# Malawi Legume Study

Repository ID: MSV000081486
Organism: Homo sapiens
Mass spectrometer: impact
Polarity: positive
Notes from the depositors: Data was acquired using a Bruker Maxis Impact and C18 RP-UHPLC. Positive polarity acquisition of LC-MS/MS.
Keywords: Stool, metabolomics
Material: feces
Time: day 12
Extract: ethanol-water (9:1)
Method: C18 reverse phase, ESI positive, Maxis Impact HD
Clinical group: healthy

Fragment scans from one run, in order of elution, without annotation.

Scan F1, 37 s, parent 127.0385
mz <- c(81.031, 84.960, 109.029, 114.017, 116.966, 120.981, 127.037)
intensity <- c(7, 26, 8, 5, 4, 3, 100)

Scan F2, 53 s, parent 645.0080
mz <- c(225.019, 234.892, 290.838, 340.831, 414.799, 477.095, 503.357, 532.074, 554.891, 572.616)
intensity <- c(43, 42, 38, 43, 43, 49, 47, 38, 45, 100)

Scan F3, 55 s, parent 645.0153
mz <- c(171.006, 235.802, 391.187, 443.814, 449.418, 455.940, 493.511, 508.358, 545.104, 645.024)
intensity <- c(25, 28, 27, 27, 31, 26, 26, 23, 26, 100)

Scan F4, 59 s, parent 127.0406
mz <- c(82.063, 84.959, 99.002, 102.955, 102.971, 103.974, 108.041, 109.028, 120.980, 127.039)
intensity <- c(4, 35, 6, 5, 3, 3, 9, 12, 5, 100)

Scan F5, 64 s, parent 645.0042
mz <- c(302.012, 319.825, 331.870, 346.900, 349.932, 370.423, 447.066, 494.141, 523.873, 540.806)
intensity <- c(79, 73, 100, 91, 85, 88, 94, 79, 73, 73)

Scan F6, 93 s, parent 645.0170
mz <- c(331.216, 399.381, 451.959, 470.824, 472.963, 483.200, 564.801, 585.015, 603.852, 645.018)
intensity <- c(66, 43, 32, 38, 47, 32, 39, 43, 44, 100)

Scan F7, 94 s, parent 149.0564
mz <- c(88.953, 105.029, 114.022, 122.022, 128.007, 129.999, 131.100, 131.999, 135.960, 136.137)
intensity <- c(26, 62, 50, 57, 56, 37, 66, 100, 46, 43)

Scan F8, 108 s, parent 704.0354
mz <- c(83.019, 337.201, 414.316, 497.962, 539.232, 563.431, 605.509, 622.025, 644.006, 645.009)
intensity <- c(10, 9, 11, 8, 9, 9, 8, 12, 100, 34)

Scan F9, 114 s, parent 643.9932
mz <- c(86.080, 197.009, 289.943, 349.063, 400.916, 438.429, 459.967, 601.454, 602.022, 641.004)
intensity <- c(56, 56, 56, 62, 58, 58, 77, 85, 81, 100)

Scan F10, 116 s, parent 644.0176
mz <- c(366.222, 419.014, 423.974, 455.959, 546.816, 602.031, 611.409, 641.001, 641.452, 644.009)
intensity <- c(8, 9, 8, 10, 9, 10, 7, 11, 8, 100)

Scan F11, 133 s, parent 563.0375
mz <- c(222.000, 292.977, 293.012, 294.016, 295.011, 311.025, 362.998, 395.095, 466.916, 481.494)
intensity <- c(5, 11, 100, 11, 7, 6, 7, 6, 7, 5)

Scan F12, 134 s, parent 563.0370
mz <- c(99.981, 271.030, 293.014, 294.018, 295.008, 311.025, 344.990, 406.254, 495.993, 526.924)
intensity <- c(8, 11, 100, 23, 12, 10, 19, 9, 9, 9)

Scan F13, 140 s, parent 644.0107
mz <- c(314.903, 332.893, 360.789, 455.058, 483.982, 587.645, 602.000, 622.042, 640.994, 644.012)
intensity <- c(11, 8, 10, 8, 8, 9, 8, 8, 17, 100)

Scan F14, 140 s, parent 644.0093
mz <- c(177.017, 181.011, 442.964, 455.986, 474.702, 530.653, 603.144, 622.035, 641.014, 644.007)
intensity <- c(6, 6, 8, 7, 6, 5, 5, 6, 12, 100)

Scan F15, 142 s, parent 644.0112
mz <- c(275.320, 455.227, 472.155, 575.482, 601.973, 602.021, 622.008, 638.045, 641.005, 644.009)
intensity <- c(9, 10, 11, 9, 9, 14, 12, 9, 19, 100)

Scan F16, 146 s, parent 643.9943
mz <- c(236.956, 308.000, 391.810, 539.291, 543.982, 559.729, 603.550, 608.246, 622.027, 640.999)
intensity <- c(45, 60, 43, 43, 51, 53, 59, 42, 51, 100)

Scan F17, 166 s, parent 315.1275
mz <- c(95.050, 102.090, 149.060, 151.068, 189.001, 204.008, 250.935, 256.996, 295.037, 298.926)
intensity <- c(9, 12, 100, 11, 7, 7, 12, 7, 16, 10)

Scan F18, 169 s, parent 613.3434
mz <- c(160.001, 275.004, 305.025, 435.500, 519.954, 543.952, 550.002, 571.345, 592.734, 613.350)
intensity <- c(8, 9, 9, 10, 10, 12, 9, 9, 13, 100)

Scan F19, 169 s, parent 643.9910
mz <- c(170.887, 183.950, 345.846, 352.020, 450.997, 506.979, 515.019, 622.040, 640.995, 641.484)
intensity <- c(58, 62, 63, 71, 100, 56, 63, 62, 75, 87)

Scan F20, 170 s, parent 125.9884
mz <- c(74.936, 81.035, 84.960, 102.970, 115.941, 116.969, 120.981)
intensity <- c(15, 16, 100, 23, 13, 11, 8)

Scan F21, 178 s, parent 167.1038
mz <- c(84.959, 102.978, 120.982, 124.087, 125.070, 125.989, 126.094, 143.996, 162.009)
intensity <- c(100, 8, 12, 7, 6, 12, 6, 20, 12)

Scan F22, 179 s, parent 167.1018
mz <- c(84.959, 98.977, 102.966, 111.020, 125.986, 143.997, 151.019, 160.006, 162.005, 167.101)
intensity <- c(100, 14, 21, 8, 14, 33, 14, 10, 24, 20)

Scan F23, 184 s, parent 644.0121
mz <- c(270.985, 484.661, 487.491, 506.696, 524.980, 576.011, 621.332, 622.024, 640.711, 644.015)
intensity <- c(9, 10, 12, 12, 9, 12, 8, 10, 10, 100)

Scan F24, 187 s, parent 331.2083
mz <- c(149.060, 164.915, 223.245, 251.920, 262.960, 276.169, 297.141, 315.938, 329.197, 331.210)
intensity <- c(28, 5, 7, 5, 6, 5, 5, 6, 13, 100)

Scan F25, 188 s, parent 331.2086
mz <- c(124.905, 149.061, 186.986, 223.014, 234.029, 248.039, 265.973, 313.925, 329.195, 331.210)
intensity <- c(3, 12, 3, 3, 4, 3, 3, 3, 14, 100)

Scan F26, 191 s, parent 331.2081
mz <- c(149.014, 149.060, 190.950, 243.986, 273.114, 299.086, 312.964, 329.158, 329.197, 331.210)
intensity <- c(3, 16, 2, 2, 2, 2, 4, 2, 6, 100)

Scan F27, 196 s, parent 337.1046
mz <- c(80.946, 135.006, 193.992, 194.092, 217.887, 301.059, 331.223, 335.135, 335.169, 337.105)
intensity <- c(3, 3, 5, 3, 4, 3, 5, 4, 10, 100)

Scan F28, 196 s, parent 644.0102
mz <- c(173.047, 198.126, 347.796, 416.245, 431.254, 523.876, 529.009, 565.652, 611.865, 644.014)
intensity <- c(10, 11, 11, 10, 12, 11, 11, 11, 15, 100)

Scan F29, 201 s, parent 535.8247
mz <- c(133.089, 263.099, 307.888, 320.860, 341.072, 366.852, 442.862, 516.832, 519.827, 530.918)
intensity <- c(100, 42, 39, 39, 40, 58, 43, 73, 45, 47)

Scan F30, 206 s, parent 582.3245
mz <- c(223.122, 344.009, 368.007, 474.326, 563.021, 571.837, 579.317, 579.818, 579.853, 582.324)
intensity <- c(11, 11, 11, 15, 12, 22, 15, 14, 19, 100)

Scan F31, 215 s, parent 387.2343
mz <- c(86.098, 164.083, 169.034, 253.144, 264.963, 285.908, 316.980, 335.002, 353.250, 387.230)
intensity <- c(20, 21, 19, 17, 17, 27, 20, 22, 19, 100)

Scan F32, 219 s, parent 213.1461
mz <- c(84.959, 123.026, 125.982, 149.944, 162.007, 162.981, 172.955, 183.020, 197.148, 213.145)
intensity <- c(7, 8, 6, 17, 18, 10, 6, 10, 7, 100)

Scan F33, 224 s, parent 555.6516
mz <- c(89.057, 225.063, 232.128, 243.136, 295.118, 338.203, 416.992, 428.788, 518.945, 553.640)
intensity <- c(96, 50, 100, 65, 69, 55, 60, 52, 59, 64)

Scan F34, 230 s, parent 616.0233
mz <- c(89.058, 133.088, 177.111, 221.135, 243.944, 246.921, 254.922, 289.942, 614.005, 616.014)
intensity <- c(52, 100, 56, 42, 57, 39, 39, 57, 53, 46)

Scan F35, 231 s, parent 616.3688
mz <- c(245.931, 246.922, 287.947, 289.946, 331.960, 351.958, 393.970, 455.988, 477.990, 540.006)
intensity <- c(68, 81, 56, 63, 100, 66, 72, 47, 46, 99)

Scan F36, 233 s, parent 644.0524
mz <- c(87.048, 133.082, 210.118, 221.132, 232.134, 317.156, 538.918, 550.034, 636.742, 642.031)
intensity <- c(53, 91, 100, 64, 55, 67, 53, 55, 55, 69)

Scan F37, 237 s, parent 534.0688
mz <- c(80.055, 89.060, 102.067, 124.080, 133.085, 146.093, 155.098, 177.110, 221.139, 532.298)
intensity <- c(35, 60, 30, 34, 100, 19, 15, 37, 26, 17)

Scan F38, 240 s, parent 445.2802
mz <- c(85.047, 116.002, 127.055, 146.096, 167.093, 257.713, 332.005, 388.043, 396.872, 445.281)
intensity <- c(10, 11, 12, 11, 10, 10, 10, 11, 11, 100)

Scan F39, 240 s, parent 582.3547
mz <- c(89.059, 102.066, 133.085, 155.099, 166.090, 177.113, 188.101, 190.129, 199.128, 298.167)
intensity <- c(55, 18, 100, 42, 27, 56, 20, 12, 15, 15)

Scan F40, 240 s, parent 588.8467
mz <- c(80.054, 89.059, 124.081, 133.083, 177.114, 178.118, 188.105, 210.116, 221.140, 588.838)
intensity <- c(22, 84, 35, 100, 33, 20, 36, 47, 21, 27)

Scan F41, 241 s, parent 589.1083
mz <- c(80.054, 87.041, 89.059, 102.068, 131.071, 133.086, 134.091, 146.095, 177.111, 188.102)
intensity <- c(16, 17, 50, 25, 15, 100, 16, 20, 62, 25)

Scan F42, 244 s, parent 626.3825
mz <- c(89.060, 102.067, 133.086, 166.086, 177.112, 221.143, 247.930, 541.008, 623.031, 624.029)
intensity <- c(21, 8, 22, 8, 16, 11, 8, 17, 100, 47)

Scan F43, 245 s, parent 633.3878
mz <- c(89.058, 102.067, 120.077, 124.081, 133.084, 146.093, 168.105, 177.114, 199.126, 221.137)
intensity <- c(100, 25, 26, 85, 96, 27, 32, 70, 62, 56)

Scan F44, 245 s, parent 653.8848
mz <- c(87.042, 89.060, 133.086, 134.091, 146.093, 166.091, 168.106, 177.112, 199.124, 221.136)
intensity <- c(23, 100, 87, 21, 39, 19, 31, 79, 55, 21)

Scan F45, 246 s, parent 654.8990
mz <- c(87.043, 89.059, 117.091, 124.080, 133.085, 146.094, 155.100, 177.112, 199.124, 221.138)
intensity <- c(24, 76, 16, 29, 100, 19, 21, 58, 17, 38)

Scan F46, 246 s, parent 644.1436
mz <- c(80.055, 87.044, 89.058, 124.081, 133.086, 146.095, 177.112, 221.137, 265.166, 276.150)
intensity <- c(25, 28, 84, 39, 100, 33, 71, 52, 29, 17)

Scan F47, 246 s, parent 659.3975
mz <- c(80.054, 89.059, 102.066, 124.081, 133.085, 155.099, 177.110, 221.139, 265.164, 276.157)
intensity <- c(26, 65, 35, 25, 100, 41, 44, 29, 28, 19)

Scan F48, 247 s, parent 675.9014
mz <- c(80.053, 89.059, 124.081, 133.084, 146.093, 168.106, 177.112, 199.126, 221.138, 265.169)
intensity <- c(23, 76, 26, 100, 22, 17, 55, 19, 34, 22)

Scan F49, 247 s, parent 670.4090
mz <- c(80.054, 89.059, 102.069, 124.081, 133.084, 146.093, 155.098, 177.117, 221.138, 232.129)
intensity <- c(25, 51, 25, 22, 100, 31, 20, 34, 27, 24)

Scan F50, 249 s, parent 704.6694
mz <- c(89.058, 102.067, 117.091, 124.081, 133.086, 177.110, 199.125, 210.117, 221.138, 644.013)
intensity <- c(50, 23, 15, 23, 100, 54, 14, 23, 37, 29)

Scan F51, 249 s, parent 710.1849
mz <- c(89.059, 124.078, 133.085, 155.098, 168.105, 177.112, 199.125, 221.139, 243.152, 265.165)
intensity <- c(72, 27, 100, 39, 28, 81, 37, 52, 19, 30)

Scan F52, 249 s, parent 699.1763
mz <- c(89.059, 124.079, 133.085, 168.107, 177.111, 190.121, 199.128, 221.135, 243.154, 644.009)
intensity <- c(39, 48, 96, 31, 100, 30, 34, 35, 15, 18)

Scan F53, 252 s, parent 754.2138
mz <- c(87.042, 89.059, 102.068, 124.079, 133.085, 155.098, 177.113, 199.126, 221.140, 243.156)
intensity <- c(23, 100, 30, 24, 91, 23, 71, 34, 24, 27)

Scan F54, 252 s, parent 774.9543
mz <- c(89.059, 102.068, 124.080, 133.086, 146.095, 177.112, 199.126, 221.138, 243.153, 265.163)
intensity <- c(96, 22, 22, 100, 18, 89, 32, 37, 32, 25)

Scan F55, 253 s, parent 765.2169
mz <- c(87.042, 89.059, 102.066, 133.085, 146.093, 155.103, 166.090, 177.113, 199.129, 221.134)
intensity <- c(30, 66, 28, 100, 31, 25, 20, 62, 23, 45)

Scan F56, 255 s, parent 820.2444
mz <- c(87.044, 89.058, 102.066, 124.080, 131.068, 133.085, 177.110, 221.137, 243.152, 265.166)
intensity <- c(17, 64, 14, 15, 14, 100, 45, 32, 16, 16)

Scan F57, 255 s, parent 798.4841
mz <- c(87.042, 89.058, 102.067, 124.082, 133.085, 168.102, 177.110, 199.127, 221.138, 243.153)
intensity <- c(34, 58, 38, 30, 100, 26, 77, 31, 32, 22)

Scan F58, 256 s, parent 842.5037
mz <- c(87.043, 89.058, 124.081, 133.085, 146.094, 177.111, 199.126, 221.138, 243.150, 265.164)
intensity <- c(22, 100, 37, 87, 18, 63, 28, 20, 25, 30)

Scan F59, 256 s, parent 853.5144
mz <- c(87.043, 89.059, 117.089, 133.085, 146.095, 177.111, 199.123, 221.136, 243.152, 265.165)
intensity <- c(21, 70, 23, 100, 21, 58, 31, 49, 21, 34)

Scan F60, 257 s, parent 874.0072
mz <- c(87.045, 89.058, 102.068, 133.085, 175.097, 177.111, 199.125, 221.139, 243.153, 265.162)
intensity <- c(31, 75, 20, 100, 19, 99, 24, 48, 40, 37)

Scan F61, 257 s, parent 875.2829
mz <- c(89.059, 117.089, 133.085, 146.093, 155.099, 177.111, 199.125, 221.137, 243.151, 265.164)
intensity <- c(56, 17, 100, 21, 23, 85, 18, 49, 14, 25)

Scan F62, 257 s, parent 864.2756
mz <- c(87.043, 89.060, 102.069, 124.079, 133.085, 177.111, 221.140, 243.148, 265.166, 287.183)
intensity <- c(27, 88, 32, 36, 100, 80, 41, 25, 34, 21)

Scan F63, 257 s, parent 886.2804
mz <- c(87.043, 89.058, 102.067, 124.080, 133.085, 175.095, 177.111, 190.124, 221.138, 265.164)
intensity <- c(23, 86, 23, 17, 100, 19, 66, 17, 47, 31)

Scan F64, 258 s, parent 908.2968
mz <- c(89.059, 124.079, 131.068, 133.086, 146.092, 177.114, 221.141, 265.164, 309.192, 353.217)
intensity <- c(58, 16, 14, 100, 14, 45, 28, 14, 14, 13)

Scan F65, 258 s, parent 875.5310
mz <- c(87.042, 89.058, 102.065, 117.091, 124.081, 133.085, 146.094, 155.097, 177.113, 221.139)
intensity <- c(19, 80, 23, 25, 28, 100, 28, 21, 58, 49)

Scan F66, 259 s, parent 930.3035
mz <- c(89.058, 102.066, 117.090, 131.068, 133.084, 177.111, 199.130, 221.136, 265.165, 928.785)
intensity <- c(85, 37, 34, 18, 100, 76, 30, 29, 19, 18)

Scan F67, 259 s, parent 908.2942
mz <- c(87.043, 89.058, 124.080, 133.084, 146.090, 175.088, 177.112, 221.136, 243.150, 265.163)
intensity <- c(46, 100, 23, 96, 23, 17, 91, 26, 34, 54)

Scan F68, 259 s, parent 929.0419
mz <- c(87.040, 89.058, 117.090, 133.084, 146.092, 177.111, 199.126, 221.137, 243.149, 265.167)
intensity <- c(18, 86, 25, 100, 31, 44, 23, 31, 28, 17)

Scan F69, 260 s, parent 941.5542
mz <- c(87.041, 89.057, 102.066, 133.083, 146.092, 177.110, 199.120, 243.147, 265.162, 940.037)
intensity <- c(18, 47, 18, 100, 22, 65, 22, 23, 31, 22)

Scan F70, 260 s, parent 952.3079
mz <- c(87.041, 89.058, 113.058, 124.081, 133.086, 177.108, 199.122, 221.140, 265.160, 772.435)
intensity <- c(33, 100, 22, 34, 74, 68, 33, 18, 29, 19)

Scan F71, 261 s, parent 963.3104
mz <- c(80.053, 89.057, 117.088, 124.078, 131.066, 133.083, 177.108, 199.124, 265.155, 960.822)
intensity <- c(18, 43, 23, 30, 17, 100, 64, 23, 20, 21)

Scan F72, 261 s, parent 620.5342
mz <- c(80.052, 89.057, 102.065, 124.077, 133.083, 146.090, 155.094, 177.108, 221.134, 539.995)
intensity <- c(27, 100, 38, 41, 94, 34, 20, 72, 31, 32)

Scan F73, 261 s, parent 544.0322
mz <- c(80.052, 87.041, 89.057, 102.064, 124.077, 133.082, 146.091, 155.095, 168.104, 177.108)
intensity <- c(24, 13, 100, 52, 56, 93, 39, 20, 17, 55)

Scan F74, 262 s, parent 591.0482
mz <- c(89.057, 102.065, 124.078, 133.083, 144.074, 146.090, 155.096, 166.086, 177.108, 188.099)
intensity <- c(85, 39, 39, 100, 30, 34, 24, 36, 67, 32)

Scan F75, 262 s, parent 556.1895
mz <- c(80.052, 89.057, 102.065, 124.078, 133.083, 146.090, 155.097, 168.104, 177.108, 199.121)
intensity <- c(35, 87, 49, 45, 100, 40, 21, 26, 69, 19)

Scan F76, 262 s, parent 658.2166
mz <- c(87.041, 89.057, 102.065, 124.078, 133.082, 146.091, 155.096, 168.104, 177.108, 221.134)
intensity <- c(22, 94, 37, 39, 100, 27, 22, 27, 68, 33)

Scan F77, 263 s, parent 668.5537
mz <- c(89.059, 102.067, 124.079, 133.084, 146.092, 155.098, 168.106, 177.110, 199.123, 221.137)
intensity <- c(89, 28, 33, 100, 42, 28, 26, 66, 22, 32)

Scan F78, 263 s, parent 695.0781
mz <- c(87.043, 89.058, 102.067, 124.078, 133.084, 166.089, 168.106, 177.110, 188.101, 221.136)
intensity <- c(25, 79, 33, 38, 100, 24, 26, 56, 24, 37)

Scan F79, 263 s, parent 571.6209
mz <- c(80.053, 89.058, 102.066, 124.079, 133.085, 146.094, 155.098, 168.104, 177.110, 221.136)
intensity <- c(31, 82, 43, 52, 100, 40, 33, 31, 49, 21)

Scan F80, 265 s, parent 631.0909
mz <- c(80.054, 89.059, 102.067, 124.080, 133.085, 146.094, 155.098, 177.111, 199.124, 221.137)
intensity <- c(21, 100, 41, 48, 89, 40, 22, 46, 19, 32)

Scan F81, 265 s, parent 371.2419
mz <- c(151.078, 159.112, 250.933, 265.162, 329.195, 341.960, 348.711, 349.871, 356.266, 371.242)
intensity <- c(10, 8, 10, 8, 15, 9, 10, 8, 11, 100)

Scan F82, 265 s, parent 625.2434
mz <- c(80.053, 89.059, 102.067, 124.081, 133.086, 177.112, 221.140, 540.006, 622.029, 623.034)
intensity <- c(4, 11, 5, 7, 15, 11, 5, 6, 100, 19)

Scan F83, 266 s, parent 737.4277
mz <- c(89.058, 102.066, 124.081, 133.086, 146.093, 161.120, 166.090, 177.109, 199.124, 221.141)
intensity <- c(62, 21, 36, 100, 22, 18, 28, 65, 34, 49)

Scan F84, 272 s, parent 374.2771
mz <- c(145.101, 159.116, 199.147, 213.164, 239.180, 245.153, 337.252, 355.263, 356.267, 374.277)
intensity <- c(7, 6, 7, 8, 10, 8, 6, 100, 32, 10)

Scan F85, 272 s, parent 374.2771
mz <- c(145.101, 159.115, 185.133, 213.164, 239.180, 245.154, 337.252, 355.263, 356.267, 374.278)
intensity <- c(7, 6, 4, 6, 9, 9, 6, 100, 31, 9)

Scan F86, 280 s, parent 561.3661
mz <- c(89.056, 133.080, 188.104, 193.107, 263.970, 273.941, 343.200, 519.962, 541.724, 561.365)
intensity <- c(21, 15, 11, 10, 12, 13, 14, 11, 11, 100)

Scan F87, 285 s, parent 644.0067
mz <- c(89.064, 144.078, 164.107, 177.112, 221.138, 336.681, 405.157, 522.849, 636.229, 644.010)
intensity <- c(18, 20, 10, 16, 16, 10, 10, 10, 11, 100)

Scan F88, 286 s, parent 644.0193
mz <- c(89.060, 146.094, 496.982, 513.003, 568.028, 572.711, 623.876, 640.999, 642.374, 644.011)
intensity <- c(8, 10, 8, 8, 8, 9, 9, 15, 8, 100)

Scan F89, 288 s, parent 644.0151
mz <- c(89.059, 111.070, 146.102, 177.113, 199.124, 237.137, 346.862, 492.980, 570.971, 644.006)
intensity <- c(17, 8, 9, 9, 9, 9, 8, 12, 8, 100)

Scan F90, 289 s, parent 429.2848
mz <- c(177.022, 197.014, 210.000, 262.079, 323.022, 337.877, 361.007, 387.012, 390.014, 429.288)
intensity <- c(9, 9, 12, 11, 11, 9, 11, 11, 9, 100)

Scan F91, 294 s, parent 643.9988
mz <- c(102.067, 124.082, 235.158, 254.142, 333.019, 351.827, 482.092, 550.492, 619.079, 640.936)
intensity <- c(100, 83, 58, 53, 56, 53, 58, 51, 53, 58)

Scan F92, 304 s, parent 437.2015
mz <- c(160.015, 192.914, 227.944, 235.002, 266.292, 308.983, 362.917, 369.409, 411.448, 416.474)
intensity <- c(66, 68, 66, 63, 71, 79, 97, 68, 71, 100)

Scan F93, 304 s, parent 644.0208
mz <- c(80.053, 228.038, 317.064, 367.034, 421.770, 434.103, 539.456, 563.983, 641.002, 641.508)
intensity <- c(80, 71, 98, 67, 67, 89, 67, 71, 100, 87)

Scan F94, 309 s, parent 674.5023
mz <- c(109.070, 175.137, 176.139, 177.109, 349.269, 606.947, 615.058, 657.476, 658.484, 674.498)
intensity <- c(24, 50, 37, 34, 26, 28, 29, 24, 56, 100)

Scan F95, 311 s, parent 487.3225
mz <- c(123.042, 162.113, 192.900, 193.956, 302.857, 332.956, 419.187, 439.167, 472.082, 487.322)
intensity <- c(8, 17, 8, 8, 10, 9, 11, 15, 8, 100)

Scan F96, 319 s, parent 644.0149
mz <- c(133.089, 154.929, 177.116, 280.994, 317.066, 419.066, 419.847, 550.238, 590.356, 644.009)
intensity <- c(12, 9, 9, 8, 11, 9, 9, 10, 12, 100)

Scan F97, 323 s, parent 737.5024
mz <- c(89.059, 168.096, 184.074, 218.035, 406.052, 646.670, 657.702, 695.461, 715.959, 737.501)
intensity <- c(2, 2, 3, 2, 2, 3, 3, 3, 2, 100)

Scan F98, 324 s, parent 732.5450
mz <- c(117.088, 185.842, 242.081, 386.183, 488.129, 524.047, 681.441, 693.055, 700.139, 732.542)
intensity <- c(69, 52, 49, 52, 49, 49, 49, 66, 57, 100)

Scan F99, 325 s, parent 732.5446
mz <- c(173.118, 291.187, 311.180, 415.053, 518.146, 519.619, 616.200, 682.612, 715.519, 732.537)
intensity <- c(35, 30, 30, 29, 27, 27, 26, 29, 26, 100)

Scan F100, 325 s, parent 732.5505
mz <- c(145.080, 210.931, 259.085, 405.156, 489.297, 519.163, 567.015, 691.151, 701.276, 732.544)
intensity <- c(22, 21, 22, 26, 22, 20, 21, 20, 23, 100)
